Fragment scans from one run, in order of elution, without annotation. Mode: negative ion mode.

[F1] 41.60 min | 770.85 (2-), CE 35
596.44 8
606.18 18
614.36 8
669.14 13
672.19 9
678.09 55
678.99 12
687.11 32
704.79 9
713.65 49
738.24 8
747.00 62
747.61 55
753.15 58
754.02 10
756.18 100
756.96 7
762.05 78
927.41 19
928.54 9
1263.59 18
1264.57 10

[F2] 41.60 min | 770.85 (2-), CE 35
606.16 17
614.40 13
669.27 13
672.15 12
678.15 58
679.11 9
687.13 31
704.73 8
713.75 44
738.68 7
747.20 84
748.04 18
753.21 45
753.98 9
756.23 75
757.06 9
762.13 100
763.04 9
927.43 17
928.47 8
1263.58 11
1264.58 8

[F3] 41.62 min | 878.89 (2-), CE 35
713.33 8
721.65 9
762.19 11
771.51 10
777.31 18
780.23 25
786.34 98
790.37 10
795.19 71
796.10 9
796.99 8
799.65 19
805.77 35
814.67 59
830.40 15
849.38 7
854.95 26
855.64 41
861.44 65
864.19 100
870.32 13
927.45 11

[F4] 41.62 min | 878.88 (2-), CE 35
721.44 7
730.35 7
762.12 16
770.95 13
774.65 8
777.37 14
780.11 42
786.13 78
790.63 21
795.12 79
799.64 19
805.75 40
814.61 77
830.45 16
846.29 9
849.17 8
855.21 65
861.30 46
864.14 100
927.48 14
1234.40 7
1252.52 6

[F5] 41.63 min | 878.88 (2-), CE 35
762.14 12
771.10 19
777.42 19
780.20 36
786.33 93
787.00 36
790.75 16
795.23 79
796.07 27
799.64 15
806.22 54
814.71 60
815.46 12
830.44 18
855.32 65
856.06 30
861.32 48
862.02 47
864.15 100
865.05 28
870.51 36
927.39 15

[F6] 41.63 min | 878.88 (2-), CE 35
713.39 10
762.60 10
771.83 13
777.68 21
780.60 15
786.61 100
787.54 16
790.90 8
795.62 82
796.52 12
800.06 13
806.19 43
807.12 9
815.09 50
831.46 9
855.73 57
861.71 65
862.54 14
864.37 34
865.12 28
870.57 63
927.51 9

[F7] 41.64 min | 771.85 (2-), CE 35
605.90 16
614.42 11
634.67 9
672.01 13
678.15 64
679.16 20
686.91 24
687.69 24
713.67 46
714.56 11
741.18 10
747.21 100
748.23 14
753.22 58
753.99 15
756.16 93
757.06 18
761.98 86
762.58 53
927.46 20
1263.64 22
1264.69 10

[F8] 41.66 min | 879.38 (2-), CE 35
730.79 11
762.50 10
771.22 21
777.39 21
780.16 29
786.28 100
787.05 22
790.81 15
795.23 81
796.07 15
799.65 14
805.81 55
814.78 61
830.46 13
855.28 70
856.06 12
860.87 12
861.53 62
864.22 77
865.07 11
870.30 20
927.47 12

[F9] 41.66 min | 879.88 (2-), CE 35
762.21 10
771.32 10
777.68 24
780.26 18
786.33 100
787.02 34
790.80 10
795.30 76
796.10 22
799.74 16
805.83 43
806.53 15
814.71 52
831.38 12
855.28 45
855.99 32
861.36 49
861.99 38
864.27 71
865.06 14
870.32 47
927.42 15

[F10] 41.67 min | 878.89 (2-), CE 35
721.54 9
730.43 8
747.41 9
762.25 16
770.91 13
777.25 21
780.05 34
785.85 43
786.49 46
787.26 8
790.64 18
794.93 55
795.54 51
796.64 16
799.64 21
805.73 35
814.68 69
830.41 22
855.25 74
861.27 67
864.12 100
927.47 14

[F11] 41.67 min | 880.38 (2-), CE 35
772.04 8
777.73 23
780.69 14
786.64 100
787.52 14
791.16 11
795.60 79
797.23 9
800.12 8
805.90 22
806.62 28
815.08 36
831.47 9
846.71 8
855.74 53
856.51 9
861.70 77
862.56 13
864.45 34
865.15 18
870.69 68
927.42 9

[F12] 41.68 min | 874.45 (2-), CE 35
786.47 25
803.70 5
830.45 100
837.22 4
852.17 29

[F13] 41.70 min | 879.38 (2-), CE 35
713.58 11
771.94 10
777.39 20
778.10 14
780.19 17
786.31 99
787.06 45
790.87 16
795.04 36
795.66 78
796.67 11
805.87 43
806.53 19
814.71 55
831.46 11
855.29 56
855.95 35
861.64 100
864.30 67
865.11 14
870.39 42
927.37 18

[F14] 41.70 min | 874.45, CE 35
786.51 24
830.44 100
852.16 21
856.54 2

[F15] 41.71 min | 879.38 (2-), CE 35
771.68 15
777.69 23
780.64 16
786.64 100
787.57 14
791.18 13
795.63 78
796.62 13
806.17 41
814.92 26
815.75 12
831.39 9
846.76 10
855.76 61
856.55 9
861.76 86
862.56 14
864.48 38
865.17 15
870.61 72
927.46 8
928.45 7

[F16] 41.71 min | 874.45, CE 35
786.45 20
787.49 21
812.40 5
830.45 100
831.51 95
852.93 13

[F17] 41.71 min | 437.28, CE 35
130.09 3
183.10 12
209.16 8
227.10 100
324.28 6

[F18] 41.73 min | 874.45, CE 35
786.48 26
830.41 100
852.24 9

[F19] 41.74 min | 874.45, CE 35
786.54 20
787.53 10
830.47 100
831.45 39
852.62 5

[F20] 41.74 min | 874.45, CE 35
786.40 3
787.53 22
788.51 14
830.75 12
831.50 100
832.44 53

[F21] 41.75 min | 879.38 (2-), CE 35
762.83 11
771.81 13
772.62 8
778.12 28
780.82 9
781.62 9
786.90 100
787.58 49
791.55 9
795.84 63
796.60 32
797.47 9
806.63 50
807.52 8
815.60 32
831.45 10
856.19 58
862.19 97
863.10 12
865.13 48
870.98 71
871.67 19

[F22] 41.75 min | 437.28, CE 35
183.13 12
209.16 10
227.13 100
324.36 5

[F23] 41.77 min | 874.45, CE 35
786.48 20
787.60 10
830.47 100
831.45 39
852.41 3

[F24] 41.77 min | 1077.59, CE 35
989.61 15
1033.57 100

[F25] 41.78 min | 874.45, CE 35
786.39 2
787.51 19
788.60 8
831.45 100
832.43 35

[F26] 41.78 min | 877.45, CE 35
787.56 3
788.50 17
789.51 10
832.40 100
833.43 45

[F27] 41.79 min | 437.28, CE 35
183.19 11
209.20 12
227.10 100
324.37 4
393.44 2

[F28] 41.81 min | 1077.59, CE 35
989.62 14
1033.56 100

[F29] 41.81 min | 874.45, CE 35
786.65 3
787.54 19
788.59 8
831.41 100
832.50 34

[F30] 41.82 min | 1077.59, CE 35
989.65 14
990.70 11
1033.61 100
1034.54 72

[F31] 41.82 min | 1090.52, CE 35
842.51 3
886.39 3
954.53 2
980.37 6
984.58 6
985.54 2
992.49 2
998.58 21
1002.59 19
1010.50 2
1024.43 5
1028.58 23
1036.54 3
1042.47 39
1046.53 100
1054.34 2
1060.57 4
1072.48 29

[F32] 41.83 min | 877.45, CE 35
787.66 4
788.52 18
789.48 8
832.38 100
833.44 33

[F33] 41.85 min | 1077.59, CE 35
989.69 15
1033.54 100

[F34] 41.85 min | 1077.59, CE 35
989.65 14
990.72 7
1033.59 100
1034.58 54

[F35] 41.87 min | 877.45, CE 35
787.62 3
788.53 18
789.59 8
832.40 100
833.43 40

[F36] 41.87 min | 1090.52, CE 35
812.74 2
830.41 2
842.50 3
941.39 4
954.69 4
980.60 5
984.49 6
985.63 3
998.57 21
1002.53 16
1010.42 3
1024.43 5
1028.57 22
1042.41 35
1046.59 100
1060.61 4
1071.70 4
1072.59 25

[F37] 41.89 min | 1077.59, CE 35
989.62 14
990.60 9
1033.62 100
1034.57 56

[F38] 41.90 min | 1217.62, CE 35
541.38 3
559.33 4
674.48 3
803.51 3
942.58 3
960.67 4
1026.79 4
1070.58 36
1088.60 100
1199.69 41

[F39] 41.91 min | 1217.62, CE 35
541.39 2
559.36 6
577.37 2
674.41 4
803.49 5
902.49 3
942.50 3
960.52 4
1026.68 3
1070.59 35
1071.60 17
1088.66 100
1089.68 52
1199.63 43
1200.61 24

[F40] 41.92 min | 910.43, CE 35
377.18 35
471.53 20
490.45 15
681.37 19
749.41 30
751.69 23
782.34 52
792.09 74
794.87 48
810.93 17
812.43 100
815.40 35
819.15 42
820.12 51
825.99 52
849.24 19
857.98 44
863.52 80
866.23 33
888.49 96
891.87 98
892.55 29

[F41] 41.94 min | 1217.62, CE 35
541.51 3
559.45 5
656.42 2
674.46 3
803.57 4
902.65 3
942.50 2
960.53 4
1026.75 4
1070.58 36
1088.59 100
1199.70 40

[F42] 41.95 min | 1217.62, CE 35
541.37 3
559.39 7
577.38 3
674.45 4
803.52 4
804.63 2
942.51 3
960.44 3
1026.74 3
1070.57 35
1071.70 14
1088.62 100
1089.62 52
1199.60 37
1200.65 24

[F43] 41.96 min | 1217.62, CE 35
541.45 3
559.47 4
560.44 3
657.47 2
804.54 3
903.54 3
943.56 4
961.60 4
1027.56 4
1070.59 4
1071.66 45
1072.69 12
1089.11 46
1089.72 100
1090.70 38
1200.62 62
1201.71 17

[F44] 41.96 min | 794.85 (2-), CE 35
649.62 3
685.76 2
698.98 4
704.91 4
714.04 100
735.03 15
740.96 4
750.01 77
756.05 3
764.92 5
777.20 3

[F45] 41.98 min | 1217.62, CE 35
541.35 3
559.46 5
577.35 2
674.54 3
803.59 3
902.67 3
942.52 3
960.60 4
1026.62 2
1070.60 33
1088.59 100
1199.65 40

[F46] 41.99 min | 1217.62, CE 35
541.35 4
559.36 5
577.29 2
674.52 4
803.57 4
902.54 3
942.54 2
960.60 3
961.54 2
1070.57 35
1071.62 19
1088.62 100
1089.69 53
1199.59 41
1200.62 23

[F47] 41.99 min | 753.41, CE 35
227.11 2
241.20 3
266.25 6
296.33 3
340.34 100
358.38 5
366.35 2
394.25 4
411.37 21
412.41 3
540.41 4
578.49 6
583.49 39
622.32 18
691.55 4
708.51 6
709.57 3
735.42 21
736.54 6

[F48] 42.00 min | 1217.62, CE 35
541.42 2
560.37 2
961.73 3
1027.68 3
1071.52 31
1072.63 8
1089.54 100
1090.68 28
1200.62 40
1201.68 13

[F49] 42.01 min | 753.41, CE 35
227.24 2
241.24 4
266.17 6
296.29 2
340.27 100
341.36 16
358.30 5
394.28 5
411.33 22
412.34 9
511.38 2
578.41 5
583.43 35
584.51 11
622.32 12
623.35 6
691.49 4
692.55 2
709.55 3
735.51 23
736.51 12
737.52 4

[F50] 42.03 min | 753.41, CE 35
241.07 4
266.12 6
296.38 2
340.22 100
358.28 5
366.33 2
393.36 2
394.31 4
411.31 22
412.36 4
578.47 5
583.45 39
622.40 18
691.53 5
708.49 4
709.58 3
718.48 3
735.38 20
736.46 8

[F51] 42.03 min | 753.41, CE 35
227.23 2
241.19 4
266.16 5
296.30 3
340.26 100
341.30 15
358.27 4
394.39 4
411.31 21
412.31 8
540.46 3
578.57 4
583.43 35
584.48 9
622.36 15
623.38 6
691.57 4
692.63 2
735.47 25
736.45 14
737.46 4

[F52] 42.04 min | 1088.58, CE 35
431.19 4
448.29 3
460.35 3
557.47 2
559.38 26
656.49 6
674.40 12
900.63 2
918.55 4
942.72 3
960.71 2
1026.65 5
1070.52 100

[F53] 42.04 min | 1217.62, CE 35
559.27 3
560.43 3
577.40 2
675.44 3
803.47 2
804.44 2
903.60 2
943.51 4
961.51 3
1070.97 13
1071.65 29
1072.75 11
1088.86 18
1089.65 100
1090.67 36
1200.62 47
1201.59 18

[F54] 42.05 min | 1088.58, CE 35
431.27 4
448.40 5
460.38 3
559.37 45
560.48 13
656.48 10
657.54 3
674.48 16
675.42 7
918.54 6
919.60 4
942.45 4
943.51 2
960.67 2
1026.60 7
1027.68 4
1070.58 100
1071.54 70

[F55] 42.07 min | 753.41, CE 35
227.07 3
241.06 6
266.14 5
296.26 2
340.26 100
358.25 5
393.40 3
394.21 4
411.33 25
412.36 3
511.37 3
540.39 4
578.46 5
582.88 2
583.49 37
622.40 20
691.55 5
708.59 4
709.67 2
735.40 29
736.44 7

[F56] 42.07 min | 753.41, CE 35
227.15 3
241.24 5
266.24 6
340.26 100
341.38 15
358.29 5
394.34 4
411.27 23
412.41 9
511.41 2
540.45 2
578.42 6
583.42 34
584.47 10
622.32 18
623.46 4
691.61 4
718.43 2
735.44 23
736.44 15
737.48 3

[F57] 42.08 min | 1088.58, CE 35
431.40 3
460.26 3
557.51 2
559.49 32
656.54 6
674.40 15
918.66 7
942.45 5
1026.65 6
1070.54 100

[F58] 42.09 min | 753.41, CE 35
241.18 4
266.29 5
267.28 4
340.30 100
341.37 78
342.31 13
358.25 6
359.30 5
395.35 7
411.31 17
412.36 19
413.32 7
579.51 6
583.42 12
584.41 42
585.46 8
622.40 6
623.36 21
624.41 5
736.45 42
737.42 22
738.54 4

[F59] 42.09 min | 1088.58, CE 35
431.33 5
448.35 4
460.40 4
461.57 2
557.68 2
559.37 45
560.52 13
656.40 10
657.57 5
674.42 16
675.51 5
918.70 6
919.62 5
942.52 6
943.74 3
960.44 2
1026.72 4
1027.70 6
1070.57 100
1071.67 89

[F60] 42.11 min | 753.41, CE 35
241.09 4
266.20 6
340.30 100
341.37 83
342.36 13
359.41 5
394.37 4
395.26 7
411.31 17
412.32 28
413.32 8
579.48 6
583.43 19
584.42 44
585.48 12
622.44 7
623.35 27
624.36 5
692.59 7
736.40 36
737.43 24
738.48 6

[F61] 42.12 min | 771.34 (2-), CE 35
605.77 3
620.95 3
629.75 4
634.68 3
649.38 5
672.52 4
678.44 17
687.25 8
688.06 4
698.90 14
699.52 3
704.78 16
705.46 3
713.97 100
718.44 3
740.68 5
747.64 16
753.30 11
753.94 5
756.56 24
762.47 6
927.52 5

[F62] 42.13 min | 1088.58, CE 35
431.38 4
448.26 2
460.37 5
528.26 3
559.39 30
656.40 6
674.53 10
898.65 2
918.58 4
942.42 7
1026.69 5
1070.62 100

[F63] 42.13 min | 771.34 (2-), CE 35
620.84 4
629.72 3
649.77 5
672.45 3
678.59 15
687.55 11
698.47 3
699.14 18
700.05 2
705.09 12
714.02 100
714.98 9
718.73 6
740.72 2
747.42 7
748.04 6
753.66 11
756.66 26
757.62 3
762.58 17
928.42 2
1263.68 2

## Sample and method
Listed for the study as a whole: food metagenome, blank sample
Acquired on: LTQ-FT (Thermo Fisher Scientific)
Sample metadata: food: Lactic acid bacteria beverages; organism: food metagenome
Title: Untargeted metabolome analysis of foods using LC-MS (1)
